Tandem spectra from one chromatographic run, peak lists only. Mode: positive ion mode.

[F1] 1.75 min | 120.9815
less abundant: 104.9981,105.0656,120.9833. abundant: 84.9600,102.9708.

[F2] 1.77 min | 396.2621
low abundance: 89.0630,123.0819,129.1038,133.0876,141.0924,159.1076,170.0829,219.1126,261.1382,265.8745,277.0844,292.0829,308.1137,350.9299,386.8860. less abundant: 396.2647. abundant: 158.1178,239.1471.

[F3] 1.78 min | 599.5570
low abundance: 237.0632,308.1043,362.1517. less abundant: 139.0555,145.0120,207.0513,227.1763,295.0976,359.2032,361.1631,361.6718,456.9012,489.1124,553.1398,553.1969,571.4973,579.0239. abundant: 277.0936.

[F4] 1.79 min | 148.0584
low abundance: 117.0386,117.9654,130.0064,137.0141,141.0484,145.0187,145.0735. less abundant: 126.0446,148.0596. abundant: 139.0519.

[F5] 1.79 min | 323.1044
low abundance: 189.0448,207.0543,225.0637,278.1014,296.1119. less abundant: 233.0684,251.0814,295.1074,323.1041. abundant: 277.0960.

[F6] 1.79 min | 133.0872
low abundance: 113.9589,121.8005. less abundant: 86.0958,121.5406. abundant: 133.0854.

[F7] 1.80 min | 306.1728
low abundance: 161.1220,196.9302,218.0826,237.0625,243.1148,304.0627. less abundant: 164.0692,166.0859,192.1265,261.1126,288.1944,288.9310,304.1557. abundant: 306.1708.

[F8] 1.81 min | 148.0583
low abundance: 89.9401,126.0388,131.0147,143.0041,145.0199. less abundant: 148.0585. abundant: 139.0524.

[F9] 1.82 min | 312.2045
low abundance: 277.0941. less abundant: 148.0587,195.1186,206.1199,240.9302,276.9093,283.1672,285.1089,287.6825,300.2526. abundant: 239.1565,269.8892.

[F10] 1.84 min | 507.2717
low abundance: 214.1621,256.1516,263.1863,274.1107,280.1604,284.1634,287.1537,406.9942,457.4959,466.9553,498.5094,498.6078. less abundant: 260.1688,286.1418,304.1610,351.1633,507.2697. abundant: 350.1633.

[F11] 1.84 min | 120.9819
low abundance: 102.0122,102.9680. less abundant: 79.0180,97.0333,102.0341. abundant: 84.9607,120.9805.

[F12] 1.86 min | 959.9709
low abundance: 331.9634,433.4923,442.5029,604.9306,677.9708,713.9705,720.6541,722.7963,787.8326,790.0312,825.9673,833.4604,858.8069,886.6596,893.2883. less abundant: 940.9913,957.9847. abundant: 959.9595.

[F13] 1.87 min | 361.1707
low abundance: 221.0951,281.0410. less abundant: 138.0981,147.0918,159.0880,209.0972,212.0879,235.0821,249.0453,251.0066,254.1138,314.0287,343.1891,357.0007,359.2043,359.2482. abundant: 345.1291,361.1685.

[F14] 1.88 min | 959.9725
low abundance: 340.1480,467.9191,584.8149,613.8661,721.6418,737.0227,759.2004,797.5419,819.0735,823.2639,832.0132,866.0400,892.7872,922.0076,950.4615,956.6744. less abundant: 958.0038. abundant: 959.9636.

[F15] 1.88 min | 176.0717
low abundance: 95.0760,99.0440,134.9823,156.9729,158.0081,158.9788,159.0089,165.0490,166.8992. less abundant: 132.0438,154.0573,158.0518. abundant: 176.0723.

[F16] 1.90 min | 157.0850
low abundance: 115.9651,123.0781,152.9532. less abundant: 95.0856. abundant: 157.0836.

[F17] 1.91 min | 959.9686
low abundance: 497.1237,604.9250,608.9985,611.8210,622.0325,643.2481,661.8804,682.4804,729.2048,778.3314,869.7352,893.8056,949.9784,957.9599. abundant: 959.9677.

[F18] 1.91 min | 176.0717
low abundance: 101.0619,131.0700,132.0466,157.1160,157.9987,158.9727,159.9711,167.0672,174.2216. less abundant: 133.9748,156.9613. abundant: 154.0575,176.0729.

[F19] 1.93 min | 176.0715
low abundance: 104.0333,115.9688,130.0185,130.9668,131.0719,131.1758,149.0123,150.0092,154.8023,156.9779,158.0034,160.0950. less abundant: 154.0578. abundant: 176.0708.

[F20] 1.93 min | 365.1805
low abundance: 115.0739,158.1189,176.0739,187.0547,191.0835,196.0864,231.0523,280.1794,291.1836,303.1425,305.1447,319.1045,326.0167,333.0949,346.1902,346.8006,352.1778. abundant: 365.1799.

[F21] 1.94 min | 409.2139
low abundance: 221.1240,249.0356,255.1426,355.4000. less abundant: 110.0701,156.0785,157.0831,208.0954,252.1024,254.1387,281.9100,291.9901,300.8346,346.1161,350.1728,370.9188,388.8923. abundant: 409.2091.

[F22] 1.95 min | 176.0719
low abundance: 132.0401,138.9621,145.0119,155.0616,159.9714,163.0267. less abundant: 154.0560. abundant: 176.0722.

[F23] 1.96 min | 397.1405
low abundance: 166.0887,207.1147,219.0557,248.0742,249.1781,263.0840,289.0965,297.3697,308.1100,312.8867,314.8473,333.1282,335.2037,339.0662,379.3470. less abundant: 307.1077,352.1456. abundant: 351.1313.

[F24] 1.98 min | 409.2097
low abundance: 110.0711,114.0577,156.0729,173.0310,224.0947,236.0880,252.0963,255.1397,264.1667,266.1322,275.0727,344.8911,360.8883,362.1730,370.8327,374.2011. less abundant: 254.1384. abundant: 409.2100.

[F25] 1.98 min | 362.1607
less abundant: 115.0416,141.0880,146.0618,216.0948,246.1651,253.1275,255.0954,256.1091,278.1198,289.1649,290.1522,333.2115,344.1540,358.9294. abundant: 209.0937,345.1300,360.2249,362.1576.

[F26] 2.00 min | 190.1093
low abundance: 129.1371,145.1034. less abundant: 118.0835,144.0065,162.0092,162.9705,163.0159,167.9529,170.9624. abundant: 144.1030.

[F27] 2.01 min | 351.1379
less abundant: 204.9200,333.1089. abundant: 143.1354,151.0956,183.1264,215.1307,238.0827,244.8645,281.0121,288.1075,296.1981,304.9677,308.8739,314.8763,321.1242,337.8737,349.0500,349.1862.

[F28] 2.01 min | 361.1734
less abundant: 97.0636,98.0578,146.0944,163.0535,184.0561,188.0760,212.0889,220.0850,221.0569,230.9484,234.1025,260.1687,284.1959,289.1507,302.1236,330.9960. abundant: 345.1331,361.1738.

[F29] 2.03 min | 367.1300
low abundance: 189.0424,207.0561,233.0696,251.0816,277.0997,322.1267,367.1249. abundant: 321.1220.

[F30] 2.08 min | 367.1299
low abundance: 189.0447,207.0533,233.0691,251.0819,277.0967,322.1262,367.1295. abundant: 321.1228.

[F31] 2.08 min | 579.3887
low abundance: 235.1907,262.1820,281.1946,284.1792,321.1236. less abundant: 234.1860,283.1759,298.2204. abundant: 280.1916,297.2182,579.3854.

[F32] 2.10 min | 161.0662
low abundance: 100.9905,104.0327,117.0385,126.0459,135.0486,137.0118,145.0175,148.0582. less abundant: 139.0520. abundant: 161.0651.

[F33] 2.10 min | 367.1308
low abundance: 189.0432,207.0540,233.0693,251.0808,322.1255. less abundant: 277.0970. abundant: 321.1227.

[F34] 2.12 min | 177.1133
less abundant: 140.9578,158.1166,162.0611. abundant: 133.0907,177.1154.

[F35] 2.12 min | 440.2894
less abundant: 158.1193,283.1751,440.2862. abundant: 161.0651,302.1503.

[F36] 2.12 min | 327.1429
low abundance: 97.0069,149.0359,151.0378,205.0844,213.0774,267.1430,307.1766,325.0984. less abundant: 193.0655,195.0626,283.1732,308.1379,327.1391. abundant: 307.1353.

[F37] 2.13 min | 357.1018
low abundance: 89.0631,89.0796,133.0873,145.0863,161.0634,189.0383,207.0519,280.1893,284.1797,295.1033,322.1205,323.1243. less abundant: 233.0701,251.0798,277.0943,283.1760,357.0997. abundant: 321.1234.

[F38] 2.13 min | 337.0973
less abundant: 118.0700,151.1235,158.1261,175.1114,178.0090,180.0101,198.0850,202.9985,205.0157,249.0404,263.0651,293.0678,293.0961,307.1818,318.1291,335.1805. abundant: 161.0650,337.0970.

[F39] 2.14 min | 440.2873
low abundance: 95.0848,110.0703,158.1438,211.0532,289.0998,326.1189,363.1828,378.0172,434.4387. less abundant: 177.1090,283.1714,286.8393,296.1237,300.8647,307.1093,395.1698,440.2838. abundant: 158.1179.

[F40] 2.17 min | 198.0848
low abundance: 100.9917,132.0418,138.9679,139.0526,140.0681,154.0562,158.1160,166.0612,167.0601,174.9769,176.9805,177.0055,178.9825,188.0568,192.9777,194.9909. less abundant: 176.0722. abundant: 198.0838.

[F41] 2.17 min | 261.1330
low abundance: 116.0711,122.0988,149.0089,219.0446,226.0510,249.0788. abundant: 261.1313.

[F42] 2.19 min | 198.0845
low abundance: 101.0256,112.0242,131.0486,132.0463,145.0213,145.0526,151.0383,154.0572,158.1185,164.0294,165.0351,174.9724,175.0023,178.9300,179.9941,192.9924. less abundant: 176.0712. abundant: 198.0837.

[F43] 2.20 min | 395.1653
low abundance: 159.1304,188.0409,198.0812,219.0840,228.1286,238.1152,265.0710,299.1915,310.1588,316.9479,331.1330,338.9797,359.2529,383.9213,393.1602,393.2071. less abundant: 351.1319. abundant: 395.1674.

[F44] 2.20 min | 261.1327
low abundance: 120.0789,122.0971,198.1283,237.0702,243.0457,243.1330,259.0677,259.1686. abundant: 261.1331.

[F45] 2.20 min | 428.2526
less abundant: 157.0812,182.0831,211.1105,225.1241,236.0932,243.1442,256.0605,280.1528,322.8004,368.8342,370.9565,384.2226,395.1630,399.8586,413.2325,416.8840,421.0428. abundant: 428.2477.

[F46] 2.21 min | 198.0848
low abundance: 139.0535,145.0527,149.0168,154.0566,169.9993,171.0353,175.1184,181.0380,182.0616,184.0501,194.9929. less abundant: 176.0717. abundant: 198.0829.

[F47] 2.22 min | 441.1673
low abundance: 110.0744,136.0764,156.0721,162.0051,200.1306,251.0887,263.0799,297.1139,307.1103,324.1152,361.2463,378.1568,397.1665,439.1796. less abundant: 296.1218,351.1302,396.1651. abundant: 395.1608.

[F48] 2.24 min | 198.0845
low abundance: 117.0314,124.0444,132.0430,139.0499,140.1091,141.0503,145.0143,145.0524,151.0403,155.0676,163.0299,167.0600,176.0694,176.0886,176.9814,194.9970. less abundant: 154.0552. abundant: 198.0844.

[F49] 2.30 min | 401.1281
low abundance: 133.0848,177.1101,195.1240,207.0551,233.0704,251.0809,277.0963,283.1705,321.1201,328.2068,366.1544,401.1241. less abundant: 327.2017. abundant: 365.1487.

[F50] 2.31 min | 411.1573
low abundance: 189.0443,207.0544,228.1233,233.0697,251.0818,277.0958,321.1237,366.1522. abundant: 365.1489.

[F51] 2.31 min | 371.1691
low abundance: 125.0213,149.0360,175.0646,177.1149,194.0685,195.0571,219.0835,257.1593,263.1094,278.0146,310.1605,327.2040,369.1682,369.2314. less abundant: 193.0662,352.1647,371.1645. abundant: 351.1610.

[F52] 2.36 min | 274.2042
low abundance: 86.0986,111.0448,112.1120,113.1138,124.0821,139.0381,140.1066,158.1181,169.0912,180.0115,181.1225,185.0438,202.0865,245.0581,255.1790,257.0958. less abundant: 198.1504. abundant: 274.2018.

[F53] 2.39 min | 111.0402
low abundance: 82.2583. less abundant: 90.5318,94.2449,107.5198,108.5382. abundant: 98.5113,99.5302.

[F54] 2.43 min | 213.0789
low abundance: 112.9984,138.1428,146.0371,147.0359,169.9284,170.0512,176.0607,188.0283,191.0661,194.9447,194.9899,202.0840,205.0234,208.1377. less abundant: 138.0316,160.0482. abundant: 213.0779.

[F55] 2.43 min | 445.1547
low abundance: 89.0596,133.0862,177.1147,189.0436,189.1163,233.0706,234.0718,251.0786,277.1009,278.1039,321.1198,365.1491,372.2291,401.2438. less abundant: 371.2312,410.1803. abundant: 409.1751.

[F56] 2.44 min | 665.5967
low abundance: 110.0720,161.0657,183.0770,206.0980,207.0947,219.0821,277.0979,321.1240,365.1457,367.1705,393.2076,410.1770,425.1450,520.3319,631.8479. less abundant: 294.1385,409.1738. abundant: 205.0918.

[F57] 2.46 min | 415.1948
low abundance: 123.0232,146.0139,149.0376,175.0538,194.0626,196.0615,219.0811,263.1075,307.1374,369.2496,371.2279,397.1887,413.2001. less abundant: 195.0669,396.1820,415.1913. abundant: 193.0641,395.1866.

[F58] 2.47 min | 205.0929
low abundance: 95.0865,104.0320,113.0351,119.0011,126.0432,139.0507,148.0583,152.0605,161.0659,162.0688,163.0296,181.0425,187.0221,188.0229,189.0441,194.0855. less abundant: 183.0778. abundant: 205.0918.

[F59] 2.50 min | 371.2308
low abundance: 86.0945,89.0600,95.0822,117.0551,184.0604,214.1531,233.0941,308.0573,326.9076,329.1163. less abundant: 177.1149,221.1364,283.1695,327.1970,355.1965,369.1811. abundant: 133.0862,371.2286.

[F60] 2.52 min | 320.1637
less abundant: 86.0985,116.0717,135.0541,162.0746,163.0496,164.0495,181.0572,189.9398,218.1033,228.1299,233.0705,255.8967,261.1758,287.0838,291.9065,298.0996,302.1758. abundant: 320.1644.

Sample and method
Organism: Homo sapiens
MS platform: maXis
Preparation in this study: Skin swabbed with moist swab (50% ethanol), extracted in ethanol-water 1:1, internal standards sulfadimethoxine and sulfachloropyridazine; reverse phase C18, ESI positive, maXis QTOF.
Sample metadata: method: C18 reverse phase, ESI positive, maXis; clinical group: healthy; material: facial skin swab; extract: ethanol-water 1:1
Project: Shiseido skin samples
Tags: skin, beauty products
